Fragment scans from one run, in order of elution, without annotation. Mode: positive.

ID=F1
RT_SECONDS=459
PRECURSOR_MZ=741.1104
m/z	Intensität
741.108	92.2
739.395	22.4
739.136	90.6
739.027	26.0
738.980	39.1
738.728	20.2
738.561	22.2
738.474	63.7
738.138	100.0
737.477	40.5
422.348	34.9
402.354	40.2
383.352	20.5
382.355	24.7

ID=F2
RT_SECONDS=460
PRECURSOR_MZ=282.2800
m/z	Intensität
227.022	42.6
225.081	67.2
223.064	73.8
209.060	30.6
208.070	38.3
207.071	100.0
191.002	41.5
176.985	31.2
151.025	36.6
133.007	42.1
120.967	36.1
109.092	31.2
91.055	35.5
62.091	30.6

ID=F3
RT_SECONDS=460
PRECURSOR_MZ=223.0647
m/z	Intensität
214.986	14.7
210.007	14.9
209.055	14.4
209.010	100.0
207.032	37.3
196.979	24.0
192.997	14.2
192.003	48.3
191.001	57.5
178.964	32.9
169.031	35.8
152.023	16.1
151.022	30.5
111.946	13.7

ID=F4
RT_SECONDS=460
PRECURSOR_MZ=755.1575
m/z	Intensität
755.158	100.0
753.439	38.7
753.189	14.0
752.490	11.7
752.203	9.4
422.339	9.7
402.356	24.1
401.365	12.6
400.359	37.0
384.359	8.1
383.353	24.6
382.349	53.4
355.280	25.1
190.164	8.1

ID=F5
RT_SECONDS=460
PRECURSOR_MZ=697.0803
m/z	Intensität
697.075	100.0
695.454	27.4
695.112	33.8
694.963	45.4
694.782	26.7
694.460	34.0
694.113	29.2
693.964	25.9
534.983	24.1
372.164	24.6
225.043	23.1
223.060	22.1
149.045	26.9
147.066	23.9

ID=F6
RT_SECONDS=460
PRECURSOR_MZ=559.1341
m/z	Intensität
559.130	100.0
557.536	36.8
543.373	29.3
430.351	26.4
371.150	30.2
354.354	31.8
345.019	32.7
344.973	28.1
288.232	26.4
225.043	29.7
216.119	26.0
209.031	26.0
200.086	29.7
183.108	27.3

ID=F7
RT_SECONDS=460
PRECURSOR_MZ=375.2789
m/z	Intensität
356.305	26.0
306.997	27.1
270.984	29.3
267.987	27.1
225.051	26.5
208.033	26.0
189.207	28.7
185.129	39.8
175.020	34.8
173.127	100.0
159.110	27.1
116.062	34.3
110.970	26.5
49.020	30.9

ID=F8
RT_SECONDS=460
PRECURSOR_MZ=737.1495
m/z	Intensität
737.141	100.0
735.519	81.6
734.513	16.3
733.558	14.1
577.024	13.7
571.483	15.3
423.357	15.3
400.358	12.7
382.353	18.7
246.174	13.6
201.122	15.6
172.149	19.2
149.050	15.8
133.053	12.5

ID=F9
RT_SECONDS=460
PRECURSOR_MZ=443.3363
m/z	Intensität
443.335	100.0
441.351	11.1
400.357	10.5
383.356	15.4
382.347	21.2
380.704	5.5
356.331	6.0
356.211	5.5
339.218	5.4
286.015	5.9
284.048	5.3
214.204	5.5
172.152	11.7
109.105	6.5

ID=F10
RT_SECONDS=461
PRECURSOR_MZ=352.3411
m/z	Intensität
226.042	20.2
225.042	100.0
223.061	23.2
213.158	24.3
207.034	28.3
191.001	31.2
171.127	22.1
148.112	33.4
121.098	22.1
112.083	22.1
111.135	20.6
111.120	19.8
99.084	19.8
99.062	37.9

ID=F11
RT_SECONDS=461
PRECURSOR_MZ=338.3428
m/z	Intensität
289.005	49.2
285.049	49.2
270.992	48.4
270.954	38.1
268.975	72.2
254.961	100.0
248.979	38.9
231.014	40.5
192.979	39.7
184.202	38.1
157.075	38.1
149.131	86.5
140.117	38.1
97.097	38.9

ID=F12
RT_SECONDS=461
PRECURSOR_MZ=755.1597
m/z	Intensität
755.150	100.0
753.440	53.0
752.488	11.6
752.223	15.1
752.180	16.9
735.450	13.6
402.355	14.5
401.359	18.0
400.359	73.5
383.349	26.9
382.352	86.4
356.285	15.3
355.282	52.9
190.159	13.0

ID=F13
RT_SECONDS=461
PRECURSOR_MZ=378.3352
m/z	Intensität
345.363	16.3
340.311	21.6
289.976	16.3
285.013	18.1
272.994	17.2
253.027	17.2
219.174	15.5
215.180	16.9
185.132	19.2
173.132	59.5
172.152	100.0
167.964	16.0
145.975	16.0
118.060	15.7

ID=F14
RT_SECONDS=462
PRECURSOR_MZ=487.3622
m/z	Intensität
487.360	100.0
485.367	12.6
361.027	10.8
359.024	17.5
354.354	10.0
343.001	11.4
341.015	11.5
325.982	10.2
324.988	15.6
225.039	16.1
207.030	11.0
160.113	10.5
149.045	40.0
133.052	19.6

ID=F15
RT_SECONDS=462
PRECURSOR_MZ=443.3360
m/z	Intensität
443.334	100.0
441.349	17.6
407.255	7.2
402.358	7.6
400.358	10.7
382.349	38.5
347.943	7.9
311.244	6.4
281.014	7.9
270.225	7.5
240.105	6.4
172.151	24.4
163.095	6.8
151.024	6.4

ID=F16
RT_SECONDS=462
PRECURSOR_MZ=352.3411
m/z	Intensität
239.221	18.3
227.026	35.9
225.040	100.0
223.063	40.5
209.008	32.9
191.006	32.6
181.160	17.3
150.143	17.3
149.134	19.6
129.070	16.6
113.076	33.5
101.061	17.6
99.064	31.6
97.052	16.6

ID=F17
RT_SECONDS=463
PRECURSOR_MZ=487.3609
m/z	Intensität
487.358	100.0
485.384	8.9
422.353	10.2
359.025	9.9
356.290	7.3
354.354	9.4
345.004	7.2
343.002	7.8
324.987	6.3
169.041	7.8
151.026	6.3
150.042	8.8
149.045	15.9
147.065	9.5

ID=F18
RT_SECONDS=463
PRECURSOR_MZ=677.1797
m/z	Intensität
677.176	100.0
675.455	17.7
675.122	11.2
674.709	7.6
673.460	12.5
534.971	10.5
459.896	9.7
400.999	9.9
382.346	16.9
371.171	10.0
299.266	8.3
223.061	8.6
178.087	7.5
129.072	11.1

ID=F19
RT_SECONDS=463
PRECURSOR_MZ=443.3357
m/z	Intensität
443.332	100.0
441.348	11.7
400.357	6.4
383.345	14.3
382.348	19.9
379.243	7.0
281.016	6.3
223.072	6.4
215.145	6.4
190.161	8.8
174.153	6.1
172.152	15.0
116.912	6.1
111.902	6.9

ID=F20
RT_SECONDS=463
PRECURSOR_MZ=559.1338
m/z	Intensität
557.440	44.3
556.438	44.3
555.889	60.7
430.356	92.1
422.349	46.4
416.910	46.4
344.979	47.1
234.132	100.0
225.046	80.0
223.061	52.8
219.176	60.7
161.075	47.1
160.057	57.1
150.121	45.0

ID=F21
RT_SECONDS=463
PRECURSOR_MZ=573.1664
m/z	Intensität
573.173	100.0
571.489	97.2
571.396	53.3
571.336	55.3
570.864	65.7
570.540	72.4
570.379	56.2
460.955	65.7
438.277	61.0
399.046	56.2
318.310	58.1
219.170	76.2
189.114	60.0
172.158	77.2

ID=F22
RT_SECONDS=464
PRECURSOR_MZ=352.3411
m/z	Intensität
324.324	37.7
225.041	100.0
209.008	75.3
207.029	86.2
191.001	52.9
189.171	42.0
181.160	37.7
160.115	37.0
159.143	39.8
141.124	42.0
137.132	39.1
107.090	42.7
99.059	39.1
95.097	44.9

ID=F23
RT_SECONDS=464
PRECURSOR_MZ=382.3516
m/z	Intensität
382.348	100.0
368.332	4.7
356.294	2.5
340.301	4.7
313.201	3.2
174.147	3.0
173.155	3.0
172.152	48.8
171.125	2.4
170.134	4.7
148.114	8.4
146.098	3.9
130.104	2.8
120.085	3.1

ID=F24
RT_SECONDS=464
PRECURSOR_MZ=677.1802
m/z	Intensität
677.176	100.0
675.473	13.8
675.099	7.9
673.438	9.4
401.991	6.7
382.350	13.8
376.328	6.7
313.208	6.5
312.041	6.8
244.742	6.7
208.036	6.9
204.091	7.2
172.150	8.2
149.053	10.6

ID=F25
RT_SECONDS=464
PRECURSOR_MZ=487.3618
m/z	Intensität
487.361	100.0
485.379	22.3
360.027	17.6
359.027	28.0
354.354	9.5
343.995	10.4
341.017	15.0
327.003	8.8
324.982	14.1
285.019	10.6
225.048	8.8
149.044	12.8
134.046	9.7
133.050	16.5

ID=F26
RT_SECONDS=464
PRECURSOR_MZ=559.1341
m/z	Intensität
559.130	100.0
557.564	56.6
557.423	55.9
539.167	55.9
527.851	52.2
430.356	51.5
422.339	74.3
344.973	52.9
234.127	94.1
230.019	53.7
225.039	69.1
223.065	71.3
154.035	50.0
137.012	81.6

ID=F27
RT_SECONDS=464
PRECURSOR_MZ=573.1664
m/z	Intensität
573.164	62.1
571.181	75.8
570.417	74.7
537.968	59.0
452.422	57.9
396.025	62.1
251.098	59.0
246.172	100.0
239.153	57.9
225.059	57.9
212.065	57.9
173.073	100.0
159.103	61.0
135.116	90.5

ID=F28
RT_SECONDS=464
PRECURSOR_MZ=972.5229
m/z	Intensität
970.669	8.8
969.996	7.2
969.677	21.5
576.341	10.7
576.159	11.5
575.341	31.9
575.161	33.6
574.337	61.7
574.164	51.6
573.165	100.0
572.364	6.8
572.198	6.3
423.348	19.2
422.342	28.1

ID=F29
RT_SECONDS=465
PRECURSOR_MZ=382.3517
m/z	Intensität
382.350	100.0
368.326	2.3
340.312	2.5
251.000	2.4
174.147	2.4
173.152	8.9
172.152	40.2
170.133	3.6
149.117	2.0
148.115	5.3
146.097	2.3
130.103	2.1
120.087	2.0
109.977	1.7

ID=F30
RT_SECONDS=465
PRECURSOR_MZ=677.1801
m/z	Intensität
677.172	100.0
675.464	13.4
674.768	10.2
674.439	12.0
674.165	9.1
673.743	7.4
673.446	7.8
536.972	7.8
535.964	8.5
492.258	8.5
422.348	9.1
382.353	10.3
303.984	7.4
172.143	7.2

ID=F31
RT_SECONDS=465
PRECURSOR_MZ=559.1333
m/z	Intensität
557.382	54.3
430.356	53.6
422.339	100.0
415.042	37.7
412.334	56.3
344.978	57.6
285.040	38.4
237.104	41.7
234.133	65.6
226.048	74.9
223.060	42.4
207.012	37.7
168.929	37.1
160.062	37.1

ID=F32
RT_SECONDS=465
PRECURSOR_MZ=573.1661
m/z	Intensität
571.199	54.1
570.527	47.5
497.837	50.0
470.917	44.3
461.284	63.1
406.982	48.4
372.309	54.9
314.114	44.3
255.154	48.4
240.237	42.6
194.991	44.3
172.152	100.0
161.060	45.9
135.114	52.5

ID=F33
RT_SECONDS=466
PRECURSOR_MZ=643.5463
m/z	Intensität
643.546	100.0
641.428	7.8
601.489	7.1
536.969	8.4
471.398	8.1
195.083	24.8
177.078	14.9
175.091	8.3
172.152	11.9
168.055	8.3
167.058	9.5
149.044	30.7
148.116	7.3
131.091	7.0

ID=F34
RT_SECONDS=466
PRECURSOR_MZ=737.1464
m/z	Intensität
737.142	100.0
735.511	80.8
734.471	15.1
734.393	16.2
733.614	16.4
723.123	15.1
681.140	18.3
478.977	16.2
423.350	17.6
383.348	26.2
382.344	36.3
324.087	16.0
172.150	18.9
149.044	17.8

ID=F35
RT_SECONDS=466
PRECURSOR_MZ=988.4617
m/z	Intensität
986.663	24.8
986.066	8.1
985.670	36.4
985.188	7.6
985.055	12.1
984.672	8.5
591.103	30.4
590.105	39.6
589.106	89.7
574.345	6.9
424.338	10.2
423.346	35.5
422.341	100.0
382.346	8.3

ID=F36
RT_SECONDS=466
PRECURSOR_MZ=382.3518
m/z	Intensität
382.350	100.0
285.012	1.7
252.272	2.0
228.992	1.7
174.148	4.7
173.152	7.6
172.152	49.2
170.137	5.4
148.115	3.6
146.098	4.1
130.104	3.7
120.084	3.6
102.072	3.3
100.072	1.9

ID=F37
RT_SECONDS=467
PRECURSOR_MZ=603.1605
m/z	Intensität
603.156	100.0
601.388	21.0
601.335	11.3
582.381	10.3
460.952	13.7
382.900	9.6
281.143	10.6
246.170	16.0
229.005	10.1
172.153	20.9
167.053	14.4
161.062	22.3
149.046	10.4
138.126	9.6

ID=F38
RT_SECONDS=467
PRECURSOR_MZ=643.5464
m/z	Intensität
643.544	100.0
641.945	14.5
641.431	10.1
207.098	8.8
205.103	7.6
203.127	9.0
195.084	13.2
177.076	13.6
175.130	9.1
172.153	12.6
149.046	17.8
147.066	7.1
135.031	7.9
115.088	7.1

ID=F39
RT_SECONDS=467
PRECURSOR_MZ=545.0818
m/z	Intensität
545.087	91.7
543.389	80.1
530.402	70.5
489.383	42.3
418.988	72.4
400.989	100.0
386.960	64.8
229.021	55.7
220.119	61.5
211.029	48.1
207.067	46.8
199.069	45.5
149.046	56.4
100.057	59.6

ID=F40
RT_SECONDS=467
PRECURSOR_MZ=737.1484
m/z	Intensität
737.146	100.0
735.517	69.7
735.172	22.8
734.167	26.0
422.343	25.0
418.992	20.5
403.349	21.4
402.354	32.0
400.365	22.5
382.346	33.6
339.275	24.1
335.259	23.9
172.151	37.0
149.046	23.9

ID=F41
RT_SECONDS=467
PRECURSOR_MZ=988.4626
m/z	Intensität
986.657	10.6
986.144	7.9
985.667	11.1
985.651	9.7
985.642	12.0
592.102	12.5
591.106	23.7
590.107	48.6
589.202	6.6
589.105	100.0
424.340	16.2
423.349	26.2
422.342	78.0
382.349	7.5

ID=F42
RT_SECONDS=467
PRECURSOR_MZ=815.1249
m/z	Intensität
815.123	64.0
813.155	14.3
812.162	20.7
811.557	11.7
654.894	9.1
423.344	15.8
422.343	100.0
419.315	9.1
413.280	19.7
412.242	9.7
383.355	18.4
382.350	27.1
172.150	10.7
147.066	9.1

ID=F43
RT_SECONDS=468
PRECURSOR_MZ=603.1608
m/z	Intensität
603.156	100.0
601.423	8.3
601.377	9.5
600.421	14.7
440.111	11.0
382.346	9.9
275.012	7.8
246.166	15.8
225.045	10.0
207.032	8.4
200.204	8.8
172.148	11.4
149.039	10.6
133.052	8.0

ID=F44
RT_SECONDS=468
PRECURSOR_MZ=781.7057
m/z	Intensität
423.350	2.8
422.342	11.7
385.357	2.1
385.226	2.5
384.351	7.9
383.352	35.0
382.350	100.0
382.289	1.3
381.275	2.8
379.261	2.2
172.151	3.1

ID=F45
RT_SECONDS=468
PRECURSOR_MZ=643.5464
m/z	Intensität
643.545	100.0
641.438	14.6
471.410	13.0
246.167	8.1
205.109	9.5
195.087	13.4
177.075	22.9
175.094	10.4
172.148	20.5
161.081	7.7
149.046	27.4
147.070	8.9
133.051	8.4
103.053	8.7

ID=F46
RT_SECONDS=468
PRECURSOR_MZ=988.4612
m/z	Intensität
986.658	7.5
986.139	8.5
986.063	5.4
985.664	9.8
984.676	7.1
593.110	8.5
591.104	37.1
590.171	6.9
590.103	49.8
589.352	5.9
589.106	100.0
424.348	9.0
423.345	26.9
422.341	95.8

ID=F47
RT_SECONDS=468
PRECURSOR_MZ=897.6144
m/z	Intensität
897.613	100.0
895.612	9.9
895.569	9.5
894.140	9.0
894.034	7.5
499.377	7.1
498.361	9.6
497.364	13.9
496.363	36.1
422.341	11.8
383.358	7.2
382.352	9.7
371.159	7.3
172.150	27.4

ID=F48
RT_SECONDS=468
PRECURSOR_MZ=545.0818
m/z	Intensität
545.079	42.5
543.386	100.0
543.302	34.0
542.416	35.5
456.412	34.0
443.038	32.5
418.983	54.5
402.964	34.5
400.973	35.5
386.974	54.0
382.346	35.0
340.341	38.0
207.064	43.5
202.106	81.5

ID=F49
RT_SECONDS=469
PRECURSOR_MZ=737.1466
m/z	Intensität
737.144	100.0
735.539	28.7
735.495	35.3
735.177	22.4
734.591	15.4
607.124	15.4
400.350	26.0
384.354	15.0
382.349	30.6
339.164	21.2
246.173	14.3
172.153	22.9
150.043	15.2
149.042	18.1

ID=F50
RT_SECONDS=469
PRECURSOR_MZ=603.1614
m/z	Intensität
603.159	100.0
601.565	7.3
601.458	8.4
601.410	7.3
601.367	7.6
600.481	8.6
460.948	12.3
328.967	7.2
225.080	8.8
172.148	15.2
163.065	7.3
150.049	9.1
149.045	11.4
133.052	10.9

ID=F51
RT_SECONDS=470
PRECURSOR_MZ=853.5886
m/z	Intensität
853.580	100.0
851.600	13.0
818.045	4.0
458.300	7.1
457.293	12.6
456.300	6.6
455.297	27.7
454.388	4.1
453.285	5.8
419.993	4.2
383.354	8.8
382.348	8.7
344.973	4.4
172.152	10.3

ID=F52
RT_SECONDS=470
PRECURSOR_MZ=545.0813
m/z	Intensität
545.085	50.9
543.386	57.1
543.294	55.9
542.373	41.6
457.391	44.7
443.037	50.3
418.992	68.9
404.976	50.9
400.983	57.1
223.061	41.0
220.116	50.9
202.107	100.0
149.043	50.9
146.116	47.8

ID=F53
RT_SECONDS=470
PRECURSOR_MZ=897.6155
m/z	Intensität
897.608	100.0
895.654	13.1
895.595	14.4
894.068	11.8
498.333	8.1
497.358	10.2
496.363	39.0
422.335	25.2
400.364	10.5
382.348	8.5
225.051	9.1
173.153	22.5
172.153	25.4
167.054	9.0

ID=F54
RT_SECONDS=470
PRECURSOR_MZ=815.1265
m/z	Intensität
815.118	93.9
813.155	18.2
811.567	17.2
811.168	14.6
712.017	10.3
425.292	15.0
424.344	14.1
423.346	26.6
422.342	100.0
414.267	12.8
413.266	23.6
400.364	14.1
383.354	10.2
382.353	22.2

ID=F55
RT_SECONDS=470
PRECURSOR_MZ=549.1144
m/z	Intensität
547.400	41.4
546.411	41.6
546.398	38.9
534.353	45.7
516.334	22.9
419.003	23.9
402.967	36.4
386.967	26.0
382.348	26.4
257.036	23.3
220.118	100.0
210.994	27.2
202.109	36.0
149.046	30.2

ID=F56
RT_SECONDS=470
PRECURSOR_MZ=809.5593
m/z	Intensität
809.561	100.0
807.544	12.3
807.186	5.4
535.991	5.1
460.939	5.5
423.346	20.2
422.344	55.6
413.264	10.3
409.324	12.9
408.326	20.9
406.366	7.8
400.374	7.1
301.136	7.9
172.151	8.7

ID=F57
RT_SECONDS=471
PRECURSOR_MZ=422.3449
m/z	Intensität
422.342	100.0
392.055	4.5
385.226	4.1
346.118	4.4
242.291	5.1
241.079	4.3
228.086	4.0
215.963	3.9
172.146	4.1
171.135	4.8
153.071	7.2
149.042	8.6
147.120	3.7
133.081	3.8

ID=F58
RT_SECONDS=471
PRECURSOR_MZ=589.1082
m/z	Intensität
589.107	100.0
587.415	82.3
586.720	54.9
562.373	48.2
533.389	36.0
460.338	47.6
446.949	38.4
421.004	43.3
406.973	40.3
386.972	53.7
346.976	35.4
283.250	34.8
181.112	34.8
114.989	34.8

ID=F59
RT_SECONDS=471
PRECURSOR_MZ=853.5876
m/z	Intensität
853.585	100.0
851.601	11.6
851.312	5.9
457.295	8.8
456.302	9.2
455.295	24.3
454.322	4.9
454.275	5.4
453.287	7.3
423.338	4.1
422.339	9.2
382.348	13.0
371.161	4.7
149.047	6.9

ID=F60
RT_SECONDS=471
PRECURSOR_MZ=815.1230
m/z	Intensität
815.120	59.4
813.161	28.0
812.582	8.8
812.161	15.3
811.567	8.0
811.165	8.4
742.972	8.8
425.335	10.0
424.339	11.8
423.346	28.4
422.342	100.0
413.262	9.4
219.143	8.3
172.151	8.2

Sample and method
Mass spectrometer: maXis
Run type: blank
Project: ICBG Stuffs Upload
